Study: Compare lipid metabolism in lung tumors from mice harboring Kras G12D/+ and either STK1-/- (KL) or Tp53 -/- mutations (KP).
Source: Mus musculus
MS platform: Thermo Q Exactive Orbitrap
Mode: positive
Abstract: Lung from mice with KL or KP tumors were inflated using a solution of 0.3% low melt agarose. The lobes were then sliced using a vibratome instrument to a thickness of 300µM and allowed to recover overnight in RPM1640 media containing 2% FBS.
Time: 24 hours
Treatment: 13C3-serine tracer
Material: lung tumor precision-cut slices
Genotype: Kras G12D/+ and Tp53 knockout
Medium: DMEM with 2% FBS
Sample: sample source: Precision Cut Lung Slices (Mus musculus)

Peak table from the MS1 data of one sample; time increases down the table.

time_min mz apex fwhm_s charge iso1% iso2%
10.60 720.516 5.0e6 6 1 42 -
10.60 763.511 1.4e6 5 1 38 13
10.60 759.494 1.1e6 5 1 52 16
10.60 655.381 9.9e5 5 1 40 -
10.60 862.559 8.4e5 10 1 59 23
10.60 561.487 5.2e5 6 1 36 -
10.60 777.505 2.6e6 5 - - -
10.60 647.502 2.2e6 10 1 44 -
10.60 719.568 7.7e5 5 1 39 -
10.61 836.543 2.7e6 5 1 50 -
10.61 668.633 1.0e6 37 1 53 15
10.61 819.516 8.3e5 6 1 60 -
10.61 886.760 7.7e5 22 - - -
10.61 841.498 5.7e5 6 - - -
10.62 826.542 2.4e6 6 1 46 9
10.62 817.498 1.2e6 6 1 51 -
10.63 812.543 4.1e6 6 1 50 -
10.63 795.516 2.2e6 7 1 55 14
10.63 831.498 9.9e5 7 1 43 -
10.64 700.490 3.4e6 5 1 41 10
10.64 809.516 2.7e6 7 1 47 -
10.64 928.575 6.8e5 12 1 55 -
10.64 775.454 5.9e5 5 2 103 -
10.65 729.506 8.8e5 4 1 42 -
10.65 711.495 8.1e5 5 1 45 -
10.65 747.516 7.2e5 5 1 53 -
10.65 757.545 6.2e5 7 1 42 -
10.66 793.498 3.0e6 4 1 41 -
10.66 880.553 1.1e6 23 1 53 -
10.66 698.472 6.2e5 4 - - -
10.67 779.524 3.3e6 18 1 29 -
10.67 507.513 9.5e5 23 1 45 -
10.67 876.520 2.1e6 4 1 42 -
10.67 857.546 1.7e6 6 1 28 -
10.67 952.574 1.2e6 5 1 59 -
10.68 608.464 2.1e6 8 - - -
10.68 850.250 5.7e5 4 1 78 60
10.69 743.482 2.2e6 4 1 45 -
10.70 795.725 1.3e6 40 - - -
10.70 1430.835 1.2e6 6 1 81 48
10.70 715.921 7.2e5 6 2 69 -
10.70 1010.791 5.5e5 29 - - -
10.71 721.500 5.4e6 7 1 43 10
10.71 803.521 5.2e6 6 1 34 8
10.71 905.513 3.3e6 4 1 61 -
10.71 664.490 1.4e6 6 1 42 -
10.71 771.553 1.1e6 6 - - -
10.71 569.218 9.2e5 4 - - -
10.71 878.798 6.0e5 31 - - -
10.72 766.522 4.6e6 7 1 42 12
10.72 838.558 4.4e6 10 1 47 17
10.72 785.510 2.2e6 6 1 54 -
10.73 821.532 3.1e6 6 1 47 18
10.73 1766.056 8.1e5 4 1 106 62
10.73 782.568 5.3e5 8 - - -
10.73 605.476 5.3e5 13 1 52 -
10.74 750.564 2.6e6 5 1 54 16
10.74 944.769 1.8e6 37 - - -
10.74 777.573 1.4e6 6 1 47 14
10.74 886.540 1.3e6 5 1 21 -
10.74 972.791 1.0e6 35 - - -
10.74 750.506 6.8e5 6 1 55 -
10.74 856.774 5.9e5 31 1 55 -
10.75 794.722 2.4e6 40 - - -
10.75 634.479 1.4e6 5 1 51 -
10.75 797.532 1.4e6 5 1 42 -
10.75 858.517 1.2e6 7 - - -
10.75 814.559 1.0e6 6 1 48 -
10.75 874.784 8.7e5 30 - - -
10.75 688.489 8.6e5 6 1 55 -
10.75 1711.083 7.3e5 5 1 118 74
10.75 881.777 5.6e5 24 - - -
10.75 735.527 5.6e5 5 1 51 -
10.76 726.505 5.5e6 8 1 40 -
10.76 804.538 3.6e6 10 1 56 -
10.76 773.615 1.8e6 10 1 54 15
10.76 790.558 1.3e6 6 - - -
10.76 555.292 9.6e5 6 1 35 -
10.76 828.537 9.2e5 12 - - -
10.76 1735.084 8.3e5 5 1 113 69
10.76 878.539 8.1e5 15 1 62 -
10.76 768.598 6.0e5 7 - - -
10.77 1718.057 3.0e6 5 1 99 57
10.77 1694.057 2.8e6 5 1 103 56
10.77 755.521 2.0e6 4 1 43 -
10.77 737.509 1.9e6 6 - - -
10.77 888.574 1.8e6 5 1 61 25
10.77 1742.056 1.6e6 5 1 92 72
10.77 1670.057 1.0e6 5 1 98 52
10.77 871.547 9.2e5 5 1 68 -
10.77 731.621 6.0e5 4 - - -
10.77 761.578 5.8e5 6 1 43 -
10.78 1184.769 2.7e6 6 1 70 24
10.78 930.790 2.4e6 39 - - -
10.78 862.540 1.8e6 5 - - -
10.78 853.538 1.5e6 5 - - -
10.78 893.674 1.1e6 5 - - -
10.79 995.788 1.3e6 36 - - -
10.79 959.523 1.2e6 6 2 144 -
10.79 767.594 1.0e6 5 - - -
